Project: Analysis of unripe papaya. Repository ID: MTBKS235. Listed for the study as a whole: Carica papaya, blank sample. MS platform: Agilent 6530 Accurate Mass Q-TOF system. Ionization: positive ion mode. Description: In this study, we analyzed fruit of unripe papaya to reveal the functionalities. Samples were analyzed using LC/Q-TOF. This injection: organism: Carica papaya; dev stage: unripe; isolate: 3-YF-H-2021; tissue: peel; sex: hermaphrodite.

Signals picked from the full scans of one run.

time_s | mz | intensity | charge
6 | 142.960 | 1.4e3 | -
6 | 175.017 | 1.2e3 | -
6 | 139.966 | 1.6e3 | -
8 | 126.966 | 1.8e3 | -
8 | 139.969 | 1.4e3 | -
9 | 128.952 | 2.8e3 | -
9 | 144.981 | 1.2e3 | -
10 | 98.964 | 1.9e3 | -
10 | 100.932 | 1.2e3 | -
10 | 111.091 | 1.2e3 | -
12 | 98.964 | 1.8e3 | -
13 | 157.966 | 1.4e3 | -
13 | 116.978 | 1.3e3 | -
13 | 159.972 | 1.2e3 | -
13 | 112.959 | 2.0e3 | -
13 | 139.965 | 1.7e3 | -
14 | 100.932 | 1.3e3 | -
14 | 143.959 | 1.3e3 | -
15 | 121.139 | 1.4e3 | -
16 | 186.960 | 1.3e3 | -
16 | 108.961 | 1.3e3 | -
17 | 139.968 | 1.7e3 | -
18 | 142.964 | 1.6e3 | -
18 | 157.966 | 1.7e3 | -
18 | 103.956 | 1.5e3 | -
19 | 99.967 | 1.6e3 | -
20 | 98.013 | 1.5e3 | -
22 | 175.017 | 1.3e3 | -
23 | 139.968 | 1.7e3 | -
24 | 126.965 | 1.8e3 | -
25 | 98.014 | 1.6e3 | -
26 | 186.959 | 1.2e3 | -
26 | 125.967 | 1.3e3 | -
26 | 111.091 | 1.2e3 | -
27 | 142.962 | 2.0e3 | -
27 | 131.931 | 1.7e3 | -
27 | 123.966 | 1.1e3 | -
28 | 124.961 | 1.8e3 | -
28 | 98.965 | 1.9e3 | -
29 | 112.957 | 1.9e3 | -
30 | 175.016 | 1.2e3 | -
31 | 154.969 | 2.1e3 | -
31 | 114.980 | 1.5e3 | -
32 | 98.012 | 1.5e3 | -
33 | 139.967 | 1.8e3 | -
33 | 143.961 | 1.5e3 | -
33 | 112.960 | 1.4e3 | -
33 | 182.979 | 3.0e3 | -
33 | 138.970 | 1.2e3 | -
34 | 154.967 | 1.8e3 | -
35 | 109.945 | 2.3e3 | -
35 | 98.011 | 1.6e3 | -
37 | 186.964 | 1.1e3 | -
37 | 100.932 | 1.4e3 | -
37 | 172.965 | 1.2e3 | -
38 | 154.968 | 1.7e3 | -
38 | 159.968 | 1.2e3 | -
39 | 157.966 | 2.0e3 | -
39 | 186.959 | 1.2e3 | -
39 | 186.964 | 1.3e3 | -
40 | 128.952 | 3.0e3 | -
41 | 142.962 | 2.1e3 | -
41 | 114.979 | 1.6e3 | -
41 | 108.962 | 1.2e3 | -
41 | 130.006 | 1.4e3 | -
42 | 100.933 | 1.5e3 | -
42 | 186.956 | 1.2e3 | -
42 | 172.972 | 1.1e3 | -
42 | 154.967 | 1.9e3 | -
42 | 112.957 | 1.8e3 | -
43 | 100.938 | 1.4e3 | -
44 | 154.972 | 1.8e3 | -
46 | 186.959 | 1.5e3 | -
46 | 139.966 | 1.9e3 | -
46 | 156.968 | 1.3e3 | -
48 | 154.967 | 1.7e3 | -
48 | 139.971 | 1.3e3 | -
48 | 138.969 | 1.3e3 | -
49 | 89.940 | 1.2e3 | -
49 | 98.014 | 1.2e3 | -
50 | 143.960 | 1.4e3 | -
50 | 139.966 | 1.4e3 | -
50 | 100.955 | 1.1e3 | -
51 | 186.958 | 1.5e3 | -
51 | 159.969 | 1.4e3 | -
51 | 172.973 | 1.3e3 | -
51 | 99.967 | 1.3e3 | -
53 | 131.930 | 1.8e3 | -
54 | 154.969 | 1.6e3 | -
55 | 112.959 | 1.8e3 | -
55 | 139.969 | 1.6e3 | -
55 | 186.959 | 1.5e3 | -
55 | 126.968 | 1.4e3 | -
55 | 98.966 | 2.1e3 | -
56 | 130.969 | 2.3e3 | -
57 | 159.969 | 1.3e3 | -
57 | 172.973 | 1.3e3 | -
57 | 125.965 | 1.2e3 | -
57 | 142.962 | 1.9e3 | -
57 | 154.965 | 1.5e3 | -
57 | 100.933 | 1.4e3 | -
58 | 98.965 | 1.7e3 | -
58 | 98.012 | 1.7e3 | -
59 | 124.963 | 1.6e3 | -
60 | 126.965 | 1.2e3 | -
61 | 139.964 | 1.4e3 | -
61 | 137.963 | 1.3e3 | -
62 | 100.938 | 1.3e3 | -
63 | 117.935 | 1.8e3 | -
63 | 142.965 | 1.4e3 | -
64 | 186.959 | 1.5e3 | -
64 | 98.969 | 1.6e3 | -
66 | 124.962 | 1.5e3 | -
66 | 100.936 | 1.5e3 | -
66 | 143.959 | 1.3e3 | -
69 | 100.932 | 1.3e3 | -
69 | 959.965 | 1.3e3 | -
69 | 186.963 | 1.7e3 | -
69 | 126.965 | 1.3e3 | -
70 | 186.958 | 1.6e3 | -
70 | 172.972 | 1.2e3 | -
71 | 98.012 | 1.5e3 | -
71 | 100.936 | 1.5e3 | -
73 | 156.970 | 1.2e3 | -
73 | 98.967 | 1.2e3 | -
73 | 139.969 | 1.4e3 | -
74 | 137.963 | 1.4e3 | -
75 | 131.933 | 1.4e3 | -
76 | 959.961 | 1.2e3 | -
76 | 154.970 | 1.2e3 | -
76 | 143.958 | 1.2e3 | -
77 | 186.959 | 1.9e3 | -
78 | 156.968 | 1.3e3 | -
78 | 117.935 | 1.8e3 | -
79 | 112.958 | 2.2e3 | -
79 | 114.982 | 2.0e3 | -
80 | 172.974 | 1.2e3 | -
80 | 159.968 | 1.4e3 | -
80 | 172.969 | 1.2e3 | -
80 | 100.935 | 1.4e3 | -
80 | 130.967 | 2.9e3 | -
80 | 98.011 | 1.3e3 | -
81 | 186.957 | 1.5e3 | -
81 | 126.965 | 1.2e3 | -
83 | 139.968 | 1.3e3 | -
84 | 154.967 | 1.2e3 | -
84 | 156.970 | 1.3e3 | -
85 | 186.960 | 1.5e3 | -
86 | 124.965 | 1.3e3 | -
86 | 139.965 | 1.9e3 | -
87 | 157.966 | 2.7e3 | -
88 | 129.970 | 1.2e3 | -
89 | 143.960 | 1.3e3 | -
91 | 100.937 | 1.4e3 | -
91 | 126.964 | 1.3e3 | -
92 | 137.964 | 1.3e3 | -
92 | 147.025 | 1.3e3 | -
92 | 154.999 | 1.2e3 | -
93 | 186.959 | 2.0e3 | -
93 | 130.008 | 2.1e3 | -
93 | 143.961 | 1.3e3 | -
93 | 102.013 | 2.6e3 | -
93 | 119.028 | 1.5e3 | -
94 | 176.024 | 1.2e3 | -
94 | 175.017 | 3.0e3 | -
94 | 112.956 | 2.0e3 | -
94 | 223.986 | 1.1e3 | -
95 | 149.020 | 1.7e3 | -
95 | 124.962 | 2.1e3 | -
96 | 152.036 | 1.9e3 | -
96 | 98.013 | 1.9e3 | -
96 | 121.139 | 1.4e3 | -
96 | 97.934 | 1.3e3 | -
96 | 139.968 | 2.2e3 | -
96 | 99.053 | 2.0e3 | -
96 | 223.990 | 1.6e3 | -
96 | 143.960 | 2.5e3 | -
96 | 153.033 | 1.6e3 | -
96 | 252.165 | 1.4e3 | -
97 | 70.034 | 1.2e3 | -
97 | 66.020 | 2.8e3 | -
97 | 114.983 | 2.5e3 | -
97 | 184.985 | 2.1e3 | -
97 | 142.053 | 1.7e3 | -
97 | 129.971 | 1.4e3 | -
97 | 272.953 | 1.3e3 | -
97 | 62.983 | 1.2e3 | -
97 | 172.967 | 1.2e3 | -
97 | 143.999 | 1.1e3 | -
97 | 139.967 | 2.3e3 | -
97 | 413.212 | 2.3e3 | -
97 | 182.901 | 1.8e3 | -
97 | 169.052 | 1.8e3 | -
98 | 112.961 | 2.4e3 | -
98 | 78.023 | 2.4e3 | -
98 | 100.956 | 1.4e3 | -
98 | 156.974 | 1.7e3 | -
98 | 230.888 | 1.3e3 | -
98 | 184.027 | 1.2e3 | -
98 | 124.963 | 2.7e3 | -
